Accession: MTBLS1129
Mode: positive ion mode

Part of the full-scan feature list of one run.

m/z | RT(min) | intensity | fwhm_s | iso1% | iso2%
620.798 | 4.08 | 5.2e3 | 2 | - | -
846.947 | 4.08 | 5.1e3 | 2 | 57 | -
629.197 | 4.08 | 4.7e3 | 1 | - | -
629.802 | 4.08 | 3.3e3 | 2 | - | -
622.377 | 4.08 | 3.2e3 | 1 | - | -
630.387 | 4.08 | 8.2e3 | 2 | 53 | -
630.592 | 4.08 | 5.7e3 | 2 | - | -
847.113 | 4.08 | 5.5e3 | 3 | - | -
629.597 | 4.08 | 5.3e3 | 1 | - | -
630.193 | 4.08 | 4.8e3 | 2 | - | -
631.582 | 4.08 | 4.7e3 | 1 | - | -
847.277 | 4.08 | 3.7e3 | 3 | - | -
631.179 | 4.08 | 3.5e3 | 1 | - | -
787.604 | 4.08 | 3.5e3 | 3 | - | -
638.202 | 4.09 | 6.1e3 | 3 | - | -
638.995 | 4.09 | 5.0e3 | 2 | - | -
535.664 | 4.09 | 4.8e3 | 1 | - | -
782.230 | 4.09 | 4.3e3 | 2 | - | -
638.002 | 4.09 | 3.6e3 | 2 | - | -
794.481 | 4.09 | 3.4e3 | 2 | - | -
759.571 | 4.09 | 3.4e3 | 5 | - | -
639.597 | 4.09 | 3.2e3 | 1 | - | -
647.998 | 4.09 | 6.7e3 | 2 | - | -
639.194 | 4.09 | 6.6e3 | 2 | - | -
648.201 | 4.09 | 6.1e3 | 2 | - | -
647.007 | 4.09 | 6.1e3 | 2 | - | -
647.211 | 4.09 | 5.7e3 | 2 | - | -
647.799 | 4.09 | 5.1e3 | 2 | - | -
543.006 | 4.09 | 4.8e3 | 2 | - | -
543.661 | 4.09 | 3.8e3 | 2 | 84 | -
640.390 | 4.09 | 3.8e3 | 1 | - | -
542.840 | 4.09 | 3.4e3 | 2 | 125 | -
793.241 | 4.09 | 3.3e3 | 2 | - | -
550.346 | 4.10 | 5.6e3 | 2 | - | -
656.014 | 4.10 | 5.6e3 | 2 | - | -
657.004 | 4.10 | 5.5e3 | 2 | - | -
656.607 | 4.10 | 5.1e3 | 2 | - | -
648.993 | 4.10 | 4.6e3 | 2 | - | -
648.398 | 4.10 | 4.3e3 | 1 | - | -
804.252 | 4.10 | 4.0e3 | 2 | - | -
646.808 | 4.10 | 4.0e3 | 1 | - | -
549.523 | 4.10 | 3.9e3 | 1 | - | -
655.616 | 4.10 | 3.8e3 | 2 | - | -
804.020 | 4.10 | 3.1e3 | 2 | - | -
656.804 | 4.10 | 7.5e3 | 1 | - | -
551.171 | 4.10 | 5.1e3 | 2 | - | -
664.820 | 4.10 | 4.9e3 | 2 | - | -
427.267 | 4.10 | 4.6e3 | 3 | - | -
657.799 | 4.10 | 4.2e3 | 2 | - | -
656.216 | 4.10 | 3.2e3 | 1 | - | -
665.612 | 4.11 | 7.2e3 | 2 | - | -
664.619 | 4.11 | 6.8e3 | 2 | - | -
557.681 | 4.11 | 6.5e3 | 2 | - | -
665.812 | 4.11 | 6.1e3 | 2 | - | -
558.508 | 4.11 | 5.7e3 | 2 | - | -
666.606 | 4.11 | 4.8e3 | 1 | - | -
558.676 | 4.11 | 4.7e3 | 2 | - | -
665.413 | 4.11 | 4.1e3 | 2 | - | -
557.023 | 4.11 | 3.7e3 | 2 | - | -
666.801 | 4.11 | 3.6e3 | 2 | - | -
666.012 | 4.11 | 3.6e3 | 1 | - | -
657.207 | 4.11 | 3.2e3 | 2 | - | -
816.748 | 4.11 | 2.8e3 | 2 | - | -
674.419 | 4.12 | 8.0e3 | 2 | - | -
565.019 | 4.12 | 7.1e3 | 2 | - | -
673.425 | 4.12 | 6.9e3 | 2 | - | -
683.222 | 4.12 | 6.4e3 | 2 | - | -
674.615 | 4.12 | 6.3e3 | 2 | - | -
673.625 | 4.12 | 5.4e3 | 2 | - | -
564.851 | 4.12 | 5.2e3 | 2 | 138 | -
674.216 | 4.12 | 5.1e3 | 2 | 54 | -
565.846 | 4.12 | 4.8e3 | 2 | - | -
564.193 | 4.12 | 4.7e3 | 2 | 76 | -
565.679 | 4.12 | 4.5e3 | 2 | 109 | -
675.408 | 4.12 | 4.3e3 | 1 | - | -
564.360 | 4.12 | 4.0e3 | 2 | - | -
673.224 | 4.12 | 4.0e3 | 1 | - | -
557.517 | 4.12 | 3.9e3 | 1 | - | -
565.353 | 4.12 | 3.5e3 | 1 | - | -
566.672 | 4.12 | 3.4e3 | 2 | - | -
674.816 | 4.12 | 3.2e3 | 2 | - | -
562.182 | 4.12 | 3.0e3 | 1 | - | -
572.355 | 4.12 | 7.0e3 | 2 | - | -
571.533 | 4.12 | 5.6e3 | 2 | - | -
682.230 | 4.12 | 5.2e3 | 2 | - | -
572.190 | 4.12 | 5.1e3 | 2 | 125 | -
682.430 | 4.12 | 5.0e3 | 2 | - | -
571.698 | 4.12 | 4.8e3 | 2 | - | -
573.018 | 4.12 | 4.1e3 | 2 | 108 | -
683.020 | 4.12 | 3.9e3 | 2 | - | -
692.426 | 4.12 | 3.4e3 | 1 | - | -
684.421 | 4.12 | 3.2e3 | 2 | - | -
848.284 | 4.12 | 3.0e3 | 1 | - | -
574.177 | 4.12 | 2.9e3 | 1 | - | -
573.186 | 4.13 | 6.2e3 | 1 | - | -
580.521 | 4.13 | 5.9e3 | 2 | - | -
692.027 | 4.13 | 5.5e3 | 2 | - | -
296.118 | 4.13 | 5.3e3 | 2 | - | -
579.040 | 4.13 | 5.2e3 | 2 | - | -
579.531 | 4.13 | 5.0e3 | 2 | 142 | -
